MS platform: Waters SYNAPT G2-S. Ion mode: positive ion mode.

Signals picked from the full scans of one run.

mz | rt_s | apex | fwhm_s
400.377 | 704 | 4.3e4 | 5
365.134 | 704 | 2.3e4 | 9
523.332 | 704 | 9.9e3 | 6
526.445 | 704 | 7.2e3 | 5
264.268 | 705 | 8.6e3 | 48
980.587 | 705 | 7.1e3 | 6
325.211 | 706 | 2.1e5 | 7
479.270 | 706 | 1.8e5 | 8
495.244 | 706 | 1.9e4 | 8
936.562 | 706 | 1.4e4 | 6
941.517 | 706 | 7.1e3 | 4
892.537 | 707 | 1.8e4 | 6
848.511 | 708 | 2.6e4 | 6
708.486 | 708 | 8.7e3 | 5
804.485 | 709 | 2.8e4 | 6
203.106 | 709 | 2.7e4 | 6
277.179 | 709 | 2.2e4 | 5
664.459 | 709 | 1.1e4 | 5
161.096 | 709 | 8.4e3 | 6
262.143 | 709 | 7.3e3 | 5
496.337 | 710 | 9.2e4 | 5
551.327 | 710 | 2.7e4 | 7
760.459 | 710 | 2.3e4 | 6
620.433 | 710 | 1.2e4 | 5
518.319 | 710 | 1.2e4 | 6
765.415 | 710 | 8.1e3 | 5
421.231 | 711 | 5.9e4 | 6
399.249 | 711 | 4.5e4 | 6
397.269 | 711 | 1.5e4 | 13
522.352 | 711 | 1.4e4 | 6
299.161 | 711 | 1.4e4 | 6
716.431 | 711 | 1.3e4 | 7
576.408 | 711 | 1.2e4 | 5
437.204 | 711 | 7.5e3 | 6
365.265 | 712 | 4.4e4 | 7
263.236 | 712 | 1.8e4 | 7
532.381 | 712 | 1.2e4 | 4
245.226 | 712 | 1.1e4 | 7
741.524 | 712 | 1.1e4 | 26
335.124 | 713 | 7.3e4 | 5
953.430 | 713 | 1.6e4 | 5
458.418 | 713 | 1.3e4 | 15
493.311 | 713 | 8.5e3 | 4
488.356 | 713 | 8.0e3 | 5
405.259 | 714 | 1.4e4 | 5
449.286 | 714 | 9.8e3 | 4
361.234 | 714 | 8.0e3 | 5
395.275 | 716 | 4.1e4 | 6
355.283 | 716 | 2.6e4 | 5
388.392 | 718 | 2.0e5 | 5
370.298 | 719 | 8.5e3 | 16
378.287 | 720 | 8.7e3 | 16
355.069 | 721 | 1.6e6 | 5
411.092 | 721 | 9.3e5 | 5
281.050 | 721 | 4.4e5 | 5
371.100 | 721 | 2.7e5 | 5
266.998 | 721 | 1.0e5 | 5
427.066 | 721 | 9.4e4 | 5
207.032 | 721 | 9.3e4 | 5
149.045 | 721 | 9.0e4 | 5
133.014 | 721 | 6.0e4 | 5
223.063 | 721 | 4.6e4 | 5
151.024 | 721 | 2.5e4 | 5
359.065 | 721 | 2.4e4 | 4
308.025 | 721 | 2.0e4 | 5
268.978 | 721 | 2.0e4 | 6
395.118 | 721 | 1.1e4 | 5
209.011 | 721 | 1.0e4 | 5
248.058 | 721 | 9.6e3 | 5
341.274 | 721 | 9.3e3 | 17
445.029 | 721 | 9.3e3 | 5
163.061 | 721 | 9.2e3 | 5
265.019 | 721 | 8.3e3 | 5
134.014 | 721 | 7.9e3 | 5
177.040 | 721 | 7.4e3 | 5
291.993 | 721 | 6.9e3 | 4
480.306 | 722 | 2.2e4 | 6
557.440 | 722 | 9.4e3 | 12
341.017 | 722 | 7.6e3 | 6
544.335 | 722 | 7.0e3 | 5
522.353 | 723 | 9.9e4 | 6
387.273 | 723 | 2.2e4 | 16
566.427 | 723 | 1.1e4 | 14
339.288 | 723 | 8.3e3 | 9
774.545 | 723 | 6.8e3 | 14
438.296 | 724 | 7.8e4 | 5
301.140 | 724 | 1.5e4 | 7
388.272 | 724 | 1.2e4 | 16
547.469 | 724 | 9.9e3 | 14
507.281 | 724 | 7.8e3 | 17
341.304 | 725 | 3.6e6 | 14
703.571 | 725 | 2.9e5 | 19
267.268 | 725 | 2.5e4 | 16
184.073 | 725 | 2.3e4 | 55
285.278 | 725 | 1.8e4 | 16
340.393 | 725 | 1.6e4 | 6
625.516 | 725 | 1.5e4 | 16
689.555 | 725 | 1.2e4 | 19
554.476 | 725 | 1.2e4 | 4
740.519 | 725 | 9.3e3 | 16
